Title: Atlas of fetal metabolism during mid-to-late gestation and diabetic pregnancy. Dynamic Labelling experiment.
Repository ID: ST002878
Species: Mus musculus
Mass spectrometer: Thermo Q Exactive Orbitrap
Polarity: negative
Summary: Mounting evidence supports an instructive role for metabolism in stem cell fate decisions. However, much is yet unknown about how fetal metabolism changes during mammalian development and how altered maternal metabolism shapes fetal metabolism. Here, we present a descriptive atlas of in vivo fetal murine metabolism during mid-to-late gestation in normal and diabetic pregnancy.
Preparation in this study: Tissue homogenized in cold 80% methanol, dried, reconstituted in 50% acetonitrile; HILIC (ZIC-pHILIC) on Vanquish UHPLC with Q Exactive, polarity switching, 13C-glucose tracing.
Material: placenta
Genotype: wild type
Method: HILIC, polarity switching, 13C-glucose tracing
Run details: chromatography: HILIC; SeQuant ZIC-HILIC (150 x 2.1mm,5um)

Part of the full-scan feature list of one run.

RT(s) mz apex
1290 207.1380 9.6e3
1293 262.1443 1.2e4
1293 436.8681 1.2e4
1293 133.0129 1.1e4
1293 71.0125 1.1e4
1296 492.8337 3.3e4
1296 366.8503 1.4e4
1296 432.8544 1.4e4
1296 256.9228 1.1e4
1299 233.9357 1.7e4
1299 343.0625 1.7e4
1299 160.9087 7.5e3
1303 235.1332 7.7e3
1306 255.9179 4.0e4
1306 136.9475 2.1e4
1306 198.9656 2.0e4
1306 507.9613 1.8e4
1306 644.8164 1.5e4
1306 276.9430 1.4e4
1306 252.9513 1.2e4
1306 274.9177 1.1e4
1306 145.0969 9.5e3
1306 306.0801 7.9e3
1306 232.9611 7.6e3
1309 252.9439 3.6e4
1309 220.9476 1.4e4
1309 662.8272 1.2e4
1309 293.9152 8.2e3
1309 176.8940 8.0e3
1313 232.9362 1.6e5
1313 310.9137 5.7e4
1313 448.8698 5.2e4
1313 315.8845 5.0e4
1313 254.9306 4.7e4
1313 352.8822 3.6e4
1313 270.8928 3.0e4
1313 354.9022 2.7e4
1313 288.0697 2.4e4
1313 156.9553 1.2e4
1313 272.9414 1.1e4
